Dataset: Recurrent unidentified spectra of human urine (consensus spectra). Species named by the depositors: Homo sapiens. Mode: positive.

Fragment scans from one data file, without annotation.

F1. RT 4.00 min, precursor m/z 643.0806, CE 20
strong (>30%): 291.0178 309.0283 341.0180 359.0287
medium (5-30%): 225.0070 280.9970 299.0078 467.0501
weak (<5%): 164.9875

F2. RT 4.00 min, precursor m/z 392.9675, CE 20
strong (>30%): 252.9908 269.0206 332.9352
medium (5-30%): 61.0399 149.0235 174.9913 244.0255 270.9874 271.0025 348.9776 350.9455 392.9677
weak (<5%): 150.0267 193.0019

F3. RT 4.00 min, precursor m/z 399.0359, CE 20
strong (>30%): 186.9805 198.9805 216.9912 247.0018 278.9817
medium (5-30%): 174.9805 178.2258 186.9697 188.9962 199.0733 241.9978 266.9805 285.0048 296.9922 308.9924 320.9927 339.0037 357.0137

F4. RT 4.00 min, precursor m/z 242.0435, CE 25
strong (>30%): 139.0229 152.0307 201.0051
medium (5-30%): 114.0657

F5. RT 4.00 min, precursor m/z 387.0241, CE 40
strong (>30%): 182.9967 201.0073
medium (5-30%): 164.9861 219.0177 225.0074
weak (<5%): 196.1122

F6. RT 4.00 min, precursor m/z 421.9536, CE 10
strong (>30%): 279.9955 324.9935 334.9205 341.9961 421.9538
medium (5-30%): 323.9848 343.0004 352.9313
weak (<5%): 254.9637 280.9987 322.9980 335.9229

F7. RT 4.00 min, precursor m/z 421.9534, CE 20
strong (>30%): 254.9637 279.9955 323.9847 324.9934 341.9960
medium (5-30%): 255.9717 272.9743 281.0007 334.9198 342.9997
weak (<5%): 352.9308

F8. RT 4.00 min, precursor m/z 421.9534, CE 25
strong (>30%): 254.9636 255.9715 272.9742 279.9954 324.9933 341.9959
medium (5-30%): 166.0305 281.0011 323.9847 334.9272 342.9995
weak (<5%): 295.9904

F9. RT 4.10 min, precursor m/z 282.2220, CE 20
strong (>30%): 282.2219

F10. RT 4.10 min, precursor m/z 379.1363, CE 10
strong (>30%): 379.1364
weak (<5%): 178.2292 204.1014 296.8621 298.8596

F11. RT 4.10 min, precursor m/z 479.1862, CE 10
strong (>30%): 320.0963

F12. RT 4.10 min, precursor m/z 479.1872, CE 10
strong (>30%): 320.0966

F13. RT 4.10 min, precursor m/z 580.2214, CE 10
strong (>30%): 580.2207
weak (<5%): 92.9280 232.9649 234.0139 298.2313 306.6701 342.8511 431.1453 498.8737 528.0042 563.2979

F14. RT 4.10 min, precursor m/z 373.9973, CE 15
strong (>30%): 331.9751 349.9857 373.9969
medium (5-30%): 252.9908 270.9889 313.9644 350.9455

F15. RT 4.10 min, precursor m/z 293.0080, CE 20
strong (>30%): 269.9923 288.0029
medium (5-30%): 149.0233 198.0077 207.9921 226.0026 244.0132 247.1076 249.0433 250.9020 251.8988 251.9819 269.8721
weak (<5%): 116.0710

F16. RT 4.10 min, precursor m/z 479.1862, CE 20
strong (>30%): 320.0973
weak (<5%): 217.1051 358.1854

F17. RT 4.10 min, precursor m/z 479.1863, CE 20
strong (>30%): 320.0964
weak (<5%): 127.0864

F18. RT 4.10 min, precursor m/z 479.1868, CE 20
strong (>30%): 320.0967
medium (5-30%): 267.0773
weak (<5%): 127.0866

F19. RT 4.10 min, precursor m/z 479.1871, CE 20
strong (>30%): 320.0970
weak (<5%): 188.0546

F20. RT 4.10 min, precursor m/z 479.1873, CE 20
strong (>30%): 320.0970

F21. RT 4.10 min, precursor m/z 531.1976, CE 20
strong (>30%): 355.1660 531.1990
weak (<5%): 355.1403

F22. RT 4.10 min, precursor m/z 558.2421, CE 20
strong (>30%): 204.0873
medium (5-30%): 126.0551 149.0169 173.0219 178.2253 186.0765 233.1772 263.2227 270.9925 298.8003 311.6826 328.7459 345.0204 345.0443 350.1461 363.0541 382.3801
weak (<5%): 134.0281

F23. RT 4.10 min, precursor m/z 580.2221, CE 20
strong (>30%): 580.2217
medium (5-30%): 434.1644
weak (<5%): 59.9974 73.9510 82.9275 102.0933 126.0453 139.8750 148.8991 221.0784 313.0940 340.7121 345.0020 416.8425 493.0578 519.1700 548.8157

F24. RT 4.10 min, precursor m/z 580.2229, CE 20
strong (>30%): 580.2224
medium (5-30%): 434.1638
weak (<5%): 51.9994 79.0952 144.1763 149.0883 191.0953 254.1328 268.8124 295.7826 347.8463 378.1463 426.5003 440.5163 442.5171 458.6570 549.6012

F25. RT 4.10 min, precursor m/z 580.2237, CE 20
strong (>30%): 580.2220
medium (5-30%): 434.1652
weak (<5%): 64.0844 97.9892 100.0140 113.9072 132.0316 272.7386 294.9203 312.7061 316.1995 319.9971 330.3972

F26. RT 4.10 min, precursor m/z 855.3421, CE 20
strong (>30%): 166.0725 298.1148
medium (5-30%): 111.1057 204.0865 308.6898 320.0960 321.1650 330.2462 418.2596 453.6650 487.1131 496.4124 548.0117 688.6632 691.7951 802.4107
weak (<5%): 422.8851 437.7840

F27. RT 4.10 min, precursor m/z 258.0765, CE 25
strong (>30%): 216.0546 234.0652
medium (5-30%): 103.0869 156.0117 198.0440 233.9934
weak (<5%): 174.0440 235.0255

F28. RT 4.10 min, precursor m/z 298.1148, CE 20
strong (>30%): 166.0726

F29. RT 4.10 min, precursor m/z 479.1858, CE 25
strong (>30%): 320.0961
medium (5-30%): 188.0542

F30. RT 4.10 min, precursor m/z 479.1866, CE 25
strong (>30%): 320.0971
medium (5-30%): 127.0866 188.0544
weak (<5%): 267.0775 315.3712
